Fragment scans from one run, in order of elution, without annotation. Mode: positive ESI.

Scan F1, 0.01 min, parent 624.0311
477.9874, 47
540.0042, 110
558.0147, 41
622.0278, 999

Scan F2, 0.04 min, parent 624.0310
393.9689, 41
477.9876, 48
540.0046, 126
558.0133, 42
622.0280, 999

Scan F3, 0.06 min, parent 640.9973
451.5012, 374
538.0128, 394
539.9955, 418
542.0041, 310
561.9996, 320
582.0076, 477
602.0137, 999
603.0293, 694
622.0198, 320
623.0436, 350

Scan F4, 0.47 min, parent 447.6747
110.0709, 365
129.1023, 464
130.0861, 623
137.0457, 999
143.1180, 559
147.0734, 394
147.1126, 475
160.0746, 467
201.1223, 385
250.1201, 673

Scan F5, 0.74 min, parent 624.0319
477.9886, 54
540.0049, 142
558.0161, 43
622.0281, 999

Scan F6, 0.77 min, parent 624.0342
477.9888, 51
540.0040, 125
622.0285, 999

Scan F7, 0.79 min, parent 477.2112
102.0570, 268
129.1025, 330
146.0607, 243
158.0903, 241
172.0718, 258
175.1171, 880
201.1196, 261
269.1242, 243
287.1328, 246
477.2148, 999

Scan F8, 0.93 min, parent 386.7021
110.0706, 999
129.1015, 567
147.1105, 384
178.1336, 376
188.0742, 250
203.1006, 240
223.1550, 704
244.1635, 486
251.1487, 403
252.0719, 488

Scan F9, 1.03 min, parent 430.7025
110.0707, 954
129.1010, 374
136.0749, 355
173.1259, 999
175.1156, 442
226.1167, 339
234.1201, 395
285.1302, 303
287.1444, 482
356.1815, 313

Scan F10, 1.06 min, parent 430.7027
110.0721, 999
111.0737, 329
120.0802, 412
129.1015, 376
158.0943, 301
175.1214, 666
192.0772, 310
195.0744, 340
199.0711, 515
258.1487, 301

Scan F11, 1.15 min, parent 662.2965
216.0941, 819
216.1353, 227
217.0921, 231
331.1258, 999
384.1544, 278
385.1322, 345
402.1582, 502
471.2449, 234
515.2388, 266
543.7686, 238

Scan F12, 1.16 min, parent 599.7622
136.0746, 999
167.0839, 288
171.0688, 300
201.0852, 264
213.0770, 231
231.0898, 243
235.1405, 269
348.1165, 347
360.1341, 283
597.8154, 278

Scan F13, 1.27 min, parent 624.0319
477.9869, 46
540.0040, 109
558.0143, 47
622.0281, 999

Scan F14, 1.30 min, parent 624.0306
477.9865, 43
540.0046, 111
558.0151, 41
622.0281, 999

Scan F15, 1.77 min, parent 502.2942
101.0699, 243
111.0634, 250
157.0912, 315
158.0902, 258
187.1437, 417
200.1398, 439
215.1031, 281
215.1391, 331
302.1655, 277
502.3015, 999

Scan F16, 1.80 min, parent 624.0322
540.0038, 120
622.0282, 999

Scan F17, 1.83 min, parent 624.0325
477.9876, 51
540.0040, 130
558.0136, 42
622.0279, 999

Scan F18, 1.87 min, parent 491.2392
120.0777, 221
148.0319, 253
160.0718, 203
167.0814, 285
187.0834, 189
207.1103, 999
226.1484, 244
240.1408, 216
255.1106, 212
272.1147, 260

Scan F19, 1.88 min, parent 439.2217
110.0705, 999
129.1002, 266
143.1144, 617
215.1363, 841
227.1000, 443
235.1136, 290
267.1036, 448
354.1732, 636
396.1534, 329
424.1512, 281

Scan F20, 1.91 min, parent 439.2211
110.0711, 999
143.1180, 403
199.1070, 476
215.1382, 774
221.1012, 606
227.1034, 609
267.1049, 326
356.1427, 272
396.1508, 231
424.1429, 237

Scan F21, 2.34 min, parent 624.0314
477.9871, 58
540.0046, 128
558.0150, 49
622.0287, 999

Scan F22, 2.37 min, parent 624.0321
477.9880, 47
540.0048, 122
622.0288, 999

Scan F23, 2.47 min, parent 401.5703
115.9613, 617
117.9567, 457
129.0712, 311
129.1011, 999
147.1145, 270
154.0517, 280
185.1330, 287
187.1417, 272
189.0839, 609
217.0810, 382

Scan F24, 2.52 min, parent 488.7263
120.0808, 999
129.1037, 174
173.0529, 160
175.1188, 264
177.1007, 203
191.1164, 191
255.1449, 238
272.1686, 205
343.2088, 340
458.2317, 231

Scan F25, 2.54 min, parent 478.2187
110.0713, 999
120.0807, 335
129.1015, 822
157.0963, 382
175.1201, 246
185.0578, 241
199.0793, 230
235.1191, 313
279.1334, 532
292.1415, 367

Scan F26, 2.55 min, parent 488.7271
120.0807, 999
121.0836, 78
175.1189, 126
177.1009, 165
255.1445, 302
272.1703, 94
276.1333, 88
288.0819, 107
343.2072, 237
458.2336, 122

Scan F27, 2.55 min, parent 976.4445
147.0820, 42
255.1442, 38
272.1703, 40
343.2073, 112
344.2133, 53
458.2409, 101
501.2189, 40
519.2166, 38
560.2168, 43
976.4421, 999

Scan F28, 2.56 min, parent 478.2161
110.0726, 783
129.1012, 999
167.0927, 239
226.1193, 239
230.0763, 251
235.0658, 360
247.1088, 363
264.1404, 292
279.1291, 458
292.1398, 454

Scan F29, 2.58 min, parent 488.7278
120.0813, 999
121.0841, 95
175.1179, 147
177.1016, 164
255.1445, 289
272.1706, 126
276.1328, 89
288.0808, 91
343.2079, 283
458.2339, 138

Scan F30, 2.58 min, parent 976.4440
120.0821, 21
255.1452, 32
272.1685, 61
276.1327, 20
326.1750, 21
343.2071, 152
344.2102, 26
458.2369, 33
634.2438, 19
976.4444, 999

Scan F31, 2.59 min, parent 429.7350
129.1017, 622
157.1304, 338
158.0896, 406
172.0683, 295
173.0945, 449
175.1175, 999
183.0762, 315
195.0739, 304
215.1373, 352
269.1214, 389

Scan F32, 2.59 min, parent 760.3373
129.1017, 761
185.0918, 714
196.0586, 493
213.0874, 699
230.1510, 601
326.1744, 568
377.2016, 438
454.2232, 819
703.3426, 348
760.3370, 999

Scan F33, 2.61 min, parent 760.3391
129.1022, 488
196.0609, 278
213.0861, 999
245.0724, 310
249.1069, 315
326.1675, 540
377.1997, 326
479.2441, 266
589.2515, 302
760.3444, 288

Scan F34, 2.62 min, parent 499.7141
120.0810, 593
143.1163, 495
146.0591, 532
175.1175, 687
185.0914, 457
243.1340, 429
251.1039, 697
255.1386, 460
268.1335, 504
499.7136, 999

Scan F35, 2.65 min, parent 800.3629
133.0592, 254
169.0953, 213
183.1131, 220
201.1210, 641
229.1181, 999
259.0864, 232
301.1493, 934
328.1855, 315
358.1555, 311
700.3193, 220

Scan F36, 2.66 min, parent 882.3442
207.1097, 117
227.1000, 260
284.1243, 116
407.1557, 169
458.1874, 175
476.1973, 999
477.2007, 273
633.2507, 122
777.2941, 158
882.3414, 799

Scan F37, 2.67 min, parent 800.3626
136.0717, 220
169.0950, 273
201.1220, 999
211.1045, 439
229.1174, 988
301.1505, 676
310.1780, 325
328.1867, 290
568.2665, 216
586.2614, 250

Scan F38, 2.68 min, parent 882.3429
207.1118, 259
227.1018, 268
235.1064, 165
371.1523, 125
458.1872, 177
476.1959, 999
477.2010, 254
633.2460, 162
690.2704, 149
882.3407, 842

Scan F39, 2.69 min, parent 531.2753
129.1013, 267
133.0613, 179
169.0964, 303
185.0910, 206
201.1217, 285
229.1536, 999
230.1560, 285
286.1371, 234
316.1833, 176
402.1670, 188

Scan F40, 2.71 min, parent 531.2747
110.0712, 343
152.0568, 324
169.0959, 442
171.1108, 341
173.1295, 378
185.0899, 413
189.0875, 326
201.1185, 297
229.1542, 999
240.1306, 285

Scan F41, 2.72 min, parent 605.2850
129.1018, 999
173.1289, 335
185.1636, 355
201.1247, 323
209.0919, 407
215.1401, 393
226.1196, 566
243.1298, 542
603.3447, 568
605.2858, 374

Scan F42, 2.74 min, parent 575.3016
185.1648, 999
187.1083, 176
189.0861, 336
214.1619, 161
217.0799, 267
234.1434, 215
290.0962, 223
333.2115, 178
488.1627, 176
506.1697, 214

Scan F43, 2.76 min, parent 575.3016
185.1635, 999
187.1043, 192
189.0864, 270
213.1581, 372
217.0811, 335
234.1439, 460
290.0956, 219
333.2126, 210
488.1586, 233
506.1693, 197

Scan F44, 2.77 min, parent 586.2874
110.0716, 999
129.1012, 303
147.1126, 278
155.0915, 366
249.0974, 289
266.1225, 392
332.1890, 299
397.1779, 211
520.2525, 211
586.2845, 348

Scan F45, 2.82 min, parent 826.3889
169.0954, 270
187.1063, 531
240.1318, 658
241.0790, 235
258.1409, 266
330.1290, 999
331.1320, 268
401.1642, 891
402.1684, 464
426.2348, 572

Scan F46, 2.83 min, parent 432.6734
110.0707, 484
129.1025, 999
147.0747, 656
147.1120, 479
155.0780, 460
173.1288, 470
175.1183, 546
268.1091, 459
397.1534, 436
427.2526, 386

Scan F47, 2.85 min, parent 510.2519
110.0693, 952
129.1014, 890
136.0755, 877
175.0694, 651
199.1066, 714
203.0685, 682
228.1346, 802
240.1317, 602
260.0899, 999
327.1611, 724

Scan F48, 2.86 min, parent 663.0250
129.1010, 289
169.0968, 512
240.1314, 999
241.0811, 933
241.1324, 294
259.0925, 843
311.1703, 354
312.1677, 306
330.1286, 735
401.1664, 304

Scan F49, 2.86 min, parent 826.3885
187.1094, 264
240.1300, 464
244.1227, 162
259.0919, 391
330.1273, 999
331.1254, 168
332.1292, 160
401.1659, 713
426.2340, 658
427.2336, 191

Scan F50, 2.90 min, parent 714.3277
120.0802, 774
173.1297, 546
201.1232, 843
244.0920, 999
253.1148, 533
270.1440, 588
313.1127, 553
357.1707, 745
444.2088, 533
714.3281, 925

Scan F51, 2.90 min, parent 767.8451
126.0916, 567
129.1041, 386
141.0672, 401
186.0856, 999
189.1268, 543
200.1013, 418
201.0891, 686
216.0961, 520
288.1181, 644
305.1399, 552

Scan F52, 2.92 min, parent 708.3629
129.1024, 999
169.0960, 548
183.1486, 565
185.0899, 564
195.0750, 397
213.0871, 876
217.0809, 386
342.1290, 992
413.1670, 540
442.2339, 410

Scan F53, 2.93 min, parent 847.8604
185.1647, 999
213.1572, 497
214.1638, 200
244.0876, 209
246.1551, 522
327.1276, 235
342.2001, 256
456.2382, 227
741.7781, 232
847.8602, 195

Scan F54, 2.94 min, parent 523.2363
110.0705, 442
129.1023, 999
159.0762, 425
183.1478, 848
213.0843, 429
216.1377, 423
262.1374, 905
263.1434, 485
346.0852, 580
466.6914, 523

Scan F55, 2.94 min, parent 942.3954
129.1024, 332
216.0958, 375
415.1937, 351
472.2015, 395
527.2469, 313
599.2365, 338
603.2529, 521
704.2911, 481
940.4106, 758
942.3994, 999

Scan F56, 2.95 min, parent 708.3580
129.1014, 999
169.0972, 213
183.1494, 307
187.0694, 232
213.0867, 201
240.1337, 313
313.1866, 264
342.1233, 245
442.2278, 301
571.3121, 307

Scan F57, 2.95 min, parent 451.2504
110.0701, 398
119.0489, 226
129.1015, 999
136.0753, 786
175.1188, 373
193.0992, 203
197.1266, 175
235.1432, 243
237.1214, 313
246.1766, 181

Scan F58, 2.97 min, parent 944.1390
341.1503, 315
369.1844, 327
472.2102, 330
510.1849, 357
586.2877, 302
599.2478, 342
704.3073, 350
941.4138, 360
942.3932, 833
944.1271, 999

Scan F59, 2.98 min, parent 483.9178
102.0562, 358
129.1023, 999
130.0858, 426
147.1134, 538
187.1075, 652
234.1447, 596
283.1394, 510
290.0956, 414
396.2202, 336
414.2335, 443

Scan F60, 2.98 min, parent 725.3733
129.1021, 925
186.1209, 383
234.1421, 422
283.1367, 641
301.1472, 364
383.1116, 370
396.2239, 424
414.2354, 974
723.3502, 360
725.3714, 999

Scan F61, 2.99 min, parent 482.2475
129.1019, 999
136.0737, 285
147.1118, 454
159.1125, 353
173.1279, 316
185.0941, 301
234.1432, 533
370.1714, 331
396.2211, 326
414.2329, 368

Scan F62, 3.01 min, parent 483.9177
110.0706, 240
129.1021, 999
157.0626, 263
185.1305, 290
187.1069, 248
197.1287, 301
234.1426, 401
255.1425, 272
272.0853, 293
414.2293, 257

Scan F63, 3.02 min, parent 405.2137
110.0715, 387
120.0789, 551
129.1012, 532
130.0491, 285
136.0743, 428
157.1324, 515
175.1171, 277
185.1270, 379
255.1418, 316
263.1378, 999

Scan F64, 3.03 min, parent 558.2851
110.0711, 303
129.1012, 999
136.0754, 292
140.0684, 411
173.1276, 308
183.1460, 423
185.0927, 375
203.1008, 579
231.0983, 320
240.1316, 391

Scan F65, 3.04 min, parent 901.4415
129.1015, 205
187.0724, 182
203.1016, 176
231.0969, 288
258.1067, 351
332.1469, 145
359.1528, 137
465.2213, 143
831.3936, 235
901.4414, 999

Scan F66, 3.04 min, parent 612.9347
101.0726, 429
110.0711, 434
129.1019, 999
136.0751, 504
185.1626, 536
190.0805, 480
216.0955, 402
228.1301, 682
301.1107, 417
610.7930, 446

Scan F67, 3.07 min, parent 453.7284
104.0529, 291
110.0701, 238
129.1020, 999
136.0768, 230
157.0966, 262
158.0978, 270
203.1188, 521
258.1453, 282
315.1640, 256
332.1924, 282

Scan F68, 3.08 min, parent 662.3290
102.0562, 332
129.1019, 999
130.0494, 293
136.0743, 639
187.0703, 393
195.0746, 324
212.1019, 296
217.0805, 253
308.1586, 459
325.1844, 448

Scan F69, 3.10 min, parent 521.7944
110.0701, 205
129.1021, 509
155.1183, 289
169.0971, 287
171.1110, 227
173.1276, 268
183.1149, 263
200.1387, 999
218.1464, 188
228.1310, 324

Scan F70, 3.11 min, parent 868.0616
129.1010, 282
185.0914, 505
189.1221, 228
213.0863, 999
326.1698, 298
454.2307, 340
655.3111, 206
843.4200, 341
844.4294, 237
868.0641, 385

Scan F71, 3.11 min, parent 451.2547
120.0824, 263
129.1018, 999
130.0860, 400
143.1180, 495
147.1117, 463
171.1141, 322
200.1383, 294
201.1214, 372
244.1636, 276
284.1214, 427

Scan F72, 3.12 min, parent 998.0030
169.0992, 187
213.0831, 243
298.1354, 404
342.1283, 605
360.1372, 463
399.1837, 279
413.1658, 368
414.1686, 305
782.4149, 414
998.0094, 999

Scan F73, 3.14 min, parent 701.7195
129.1027, 230
141.1012, 279
169.0964, 979
213.0848, 385
240.1331, 962
241.0813, 320
342.1282, 999
343.1306, 221
413.1635, 501
479.2595, 245

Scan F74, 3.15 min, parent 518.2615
110.0707, 528
120.0806, 820
129.1023, 999
155.1151, 524
161.0903, 656
185.0930, 507
186.0870, 550
200.1382, 670
211.1548, 546
263.1357, 595

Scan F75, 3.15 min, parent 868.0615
102.0541, 344
185.0908, 999
211.1441, 292
213.0858, 874
225.1032, 258
259.0901, 321
283.1722, 428
726.3471, 277
844.4061, 268
868.0692, 343

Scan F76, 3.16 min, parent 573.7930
129.1016, 999
146.0617, 502
174.0576, 339
226.1185, 406
244.1280, 317
257.1580, 504
258.1440, 678
275.1700, 317
513.2130, 321
573.7877, 356

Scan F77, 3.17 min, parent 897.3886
205.1183, 550
213.0855, 999
284.1252, 927
413.1644, 720
528.1984, 738
545.2261, 609
829.0252, 577
829.6786, 829
879.8904, 624
880.3763, 733

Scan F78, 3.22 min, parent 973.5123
169.0969, 292
240.1324, 483
342.1279, 999
360.1379, 395
413.1658, 975
414.1678, 238
431.1761, 632
758.4221, 203
758.9299, 306
973.5140, 763

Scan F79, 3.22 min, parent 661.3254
110.0699, 439
129.1022, 999
187.1073, 443
201.1243, 451
205.1172, 727
217.0809, 511
414.2327, 914
501.2352, 435
509.7371, 519
513.2983, 927

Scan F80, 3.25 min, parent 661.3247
120.0814, 365
129.1006, 999
136.0723, 393
175.1181, 324
201.1227, 390
202.0770, 404
231.1013, 352
327.1652, 427
414.2313, 376
506.1812, 352

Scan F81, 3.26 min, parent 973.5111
240.1344, 831
241.0851, 270
342.1259, 844
360.1377, 309
413.1652, 771
431.1756, 659
594.3254, 270
639.3680, 317
758.4286, 460
973.5102, 999

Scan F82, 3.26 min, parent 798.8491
153.1014, 148
201.1056, 395
207.0797, 261
209.1392, 167
229.0994, 378
231.0987, 163
304.1309, 999
305.1364, 221
340.1380, 173
664.3314, 143

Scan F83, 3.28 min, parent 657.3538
110.0702, 591
129.1020, 624
136.0758, 416
185.0912, 787
199.1061, 999
213.0861, 575
217.0783, 476
229.0915, 448
314.1691, 402
342.1761, 420

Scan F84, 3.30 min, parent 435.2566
129.1022, 603
185.1641, 966
199.1069, 999
204.1335, 802
227.1013, 901
301.1491, 334
318.1771, 560
329.1797, 385
340.1871, 252
431.2606, 369

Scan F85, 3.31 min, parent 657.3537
110.0702, 359
129.1014, 999
183.1473, 490
185.0919, 556
205.0960, 460
213.0856, 636
215.1391, 614
253.1190, 374
302.1488, 621
339.1951, 392

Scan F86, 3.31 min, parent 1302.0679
315.1330, 367
413.1638, 406
454.2266, 338
639.2119, 336
656.2553, 349
727.2983, 436
844.3573, 999
845.3693, 324
1292.5142, 288
1302.0531, 971

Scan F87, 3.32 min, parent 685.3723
129.0654, 385
200.1013, 999
200.1388, 411
217.1282, 442
243.1075, 525
425.1772, 391
447.2527, 387
534.2822, 438
538.2586, 504
555.2874, 418

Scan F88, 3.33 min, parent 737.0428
129.1028, 215
155.0805, 156
209.0875, 160
227.0637, 563
230.1097, 169
245.0728, 334
275.2025, 164
288.1193, 243
316.1115, 999
387.1487, 566

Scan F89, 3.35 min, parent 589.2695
129.1016, 80
136.0757, 55
157.1329, 999
158.1354, 116
185.1278, 474
185.1635, 91
186.1307, 61
216.1323, 54
282.0906, 49
306.0901, 63

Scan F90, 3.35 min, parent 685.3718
129.0652, 440
200.1024, 999
200.1400, 420
346.2087, 448
425.1772, 402
427.2223, 444
534.2899, 472
538.2617, 461
555.2849, 411
622.0300, 909

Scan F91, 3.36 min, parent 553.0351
110.0716, 612
120.0791, 490
129.1015, 999
130.0521, 640
143.1164, 581
159.0756, 705
171.1123, 570
187.0690, 674
217.0778, 895
227.0659, 502

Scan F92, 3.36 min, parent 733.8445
227.0649, 509
245.0754, 338
248.1585, 122
288.1177, 226
316.1134, 999
317.1149, 142
349.2083, 195
387.1509, 764
388.1526, 140
486.2201, 151

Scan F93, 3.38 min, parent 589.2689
129.1009, 150
147.1109, 93
157.1329, 999
185.1271, 503
185.1655, 143
200.1381, 78
213.1222, 80
215.1400, 72
228.1325, 81
230.0795, 77

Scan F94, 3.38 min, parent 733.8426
171.1111, 106
227.0649, 318
245.0770, 201
286.1015, 96
288.1175, 301
316.1125, 999
317.1151, 178
349.2076, 113
387.1485, 666
388.1556, 143

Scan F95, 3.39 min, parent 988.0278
240.1329, 759
342.1282, 835
360.1389, 500
413.1657, 971
414.1682, 395
431.1744, 999
479.2588, 452
772.4442, 447
772.9500, 375
988.0320, 996

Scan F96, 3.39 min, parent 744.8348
129.0606, 277
129.1011, 391
147.1111, 332
226.1166, 281
227.0654, 328
227.1058, 252
316.1107, 686
387.1487, 434
596.2576, 258
744.8340, 999

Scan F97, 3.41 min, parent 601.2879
110.0703, 273
129.1020, 400
175.1181, 271
183.1491, 299
187.0692, 285
199.1065, 376
201.0876, 242
201.1221, 999
229.1169, 321
571.3136, 284

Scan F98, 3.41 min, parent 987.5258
240.1340, 439
342.1300, 560
360.1394, 377
413.1681, 651
431.1796, 401
479.2619, 326
652.8859, 295
772.4369, 321
772.9392, 613
987.5245, 999

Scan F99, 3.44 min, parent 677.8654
110.0703, 551
129.1029, 999
130.0845, 446
169.0602, 531
169.0942, 564
185.1288, 700
197.1279, 725
202.0778, 512
244.0907, 481
513.2579, 473

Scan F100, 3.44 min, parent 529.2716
110.0706, 691
120.0790, 999
129.1024, 839
136.0760, 651
147.0768, 524
155.0817, 470
157.1000, 532
175.1186, 648
183.1146, 472
215.1353, 694

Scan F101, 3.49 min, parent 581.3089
110.0699, 448
129.1018, 999
147.1125, 460
155.0810, 431
240.1322, 482
258.1434, 504
275.1712, 427
351.1993, 639
466.2670, 645
581.3079, 581

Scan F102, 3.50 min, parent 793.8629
183.1486, 509
211.1427, 430
214.1198, 202
293.1130, 201
368.1440, 429
374.2061, 268
503.2449, 179
578.2813, 999
579.2831, 342
791.3829, 200

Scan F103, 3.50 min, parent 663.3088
110.0707, 999
136.0730, 889
187.1037, 401
199.1101, 420
217.1363, 412
263.1375, 641
316.1234, 393
386.1707, 490
628.3346, 935
629.3427, 536

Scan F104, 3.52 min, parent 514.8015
120.0802, 634
157.0969, 342
173.1272, 405
175.1189, 395
185.0916, 541
255.1430, 353
272.1705, 285
441.2661, 817
441.7690, 270
514.8029, 999

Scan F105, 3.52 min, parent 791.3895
183.1486, 373
186.1227, 284
211.1434, 502
214.1163, 187
293.1122, 219
368.1421, 263
374.2061, 237
503.2497, 206
578.2785, 999
791.3910, 202

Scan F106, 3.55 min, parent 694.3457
129.1005, 335
187.0697, 306
217.0826, 236
227.0660, 958
245.0737, 773
258.1039, 303
288.1182, 310
316.1128, 999
317.1185, 297
387.1500, 494

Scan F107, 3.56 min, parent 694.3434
110.0713, 530
129.1024, 757
156.0760, 503
189.0888, 475
227.0664, 540
245.0744, 605
286.1037, 385
288.1189, 516
316.1111, 999
387.1496, 631

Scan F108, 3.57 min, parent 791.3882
136.0724, 376
183.1474, 763
186.1209, 568
211.1443, 822
293.1105, 332
311.1713, 302
374.2086, 487
503.2488, 369
578.2785, 999
591.3446, 296

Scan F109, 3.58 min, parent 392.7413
110.0713, 731
120.0789, 592
129.1015, 999
136.0758, 466
159.0894, 368
173.1286, 523
175.1187, 502
182.1189, 349
294.1774, 447
391.2293, 548

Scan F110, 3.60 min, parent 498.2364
110.0712, 408
120.0799, 543
129.1017, 999
136.0757, 594
189.0848, 333
199.1074, 408
215.1365, 350
226.1167, 407
227.1014, 427
263.1365, 626

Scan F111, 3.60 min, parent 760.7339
129.1024, 999
185.0919, 177
213.0839, 385
226.1169, 582
244.1268, 237
245.1270, 169
275.2060, 194
341.2127, 286
755.0703, 166
760.7276, 410

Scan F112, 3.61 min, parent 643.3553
102.0544, 566
129.1011, 926
157.0965, 649
169.0995, 559
185.0912, 792
199.1111, 549
209.0906, 970
226.1173, 702
227.1722, 583
304.1491, 999

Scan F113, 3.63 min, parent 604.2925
129.1019, 128
157.1333, 999
185.1277, 774
185.1640, 199
186.1308, 134
213.1591, 136
250.1214, 236
284.1971, 275
438.1814, 194
582.2351, 117

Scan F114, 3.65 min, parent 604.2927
129.1017, 272
157.1327, 904
158.1339, 188
185.1278, 999
185.1641, 379
213.1575, 155
250.1201, 219
284.1963, 249
438.1800, 148
582.2351, 166

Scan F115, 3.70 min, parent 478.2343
102.0551, 97
120.0802, 106
129.1020, 999
209.0916, 122
213.0860, 180
215.1384, 149
226.1171, 225
234.1439, 110
240.1333, 125
244.1278, 177

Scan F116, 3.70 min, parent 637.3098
129.1022, 999
130.1031, 123
213.0872, 398
226.1177, 290
234.1436, 172
240.1331, 172
244.1275, 269
344.1269, 199
544.2052, 154
637.3063, 254

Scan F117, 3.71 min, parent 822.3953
155.0812, 127
185.0890, 97
228.1329, 174
302.1473, 93
407.1913, 999
408.1926, 238
494.2199, 218
717.3518, 153
820.4128, 111
822.3951, 235

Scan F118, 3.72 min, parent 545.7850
110.0715, 999
129.1026, 849
136.0744, 856
159.0906, 600
185.1629, 594
226.1525, 584
229.1158, 549
244.1643, 946
267.1068, 585
341.2162, 917

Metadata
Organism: Mus musculus
Acquired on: maXis
Preparation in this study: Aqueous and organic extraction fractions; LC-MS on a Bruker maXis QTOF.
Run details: extract: aqueous
Study: Mouse dataset
Accession: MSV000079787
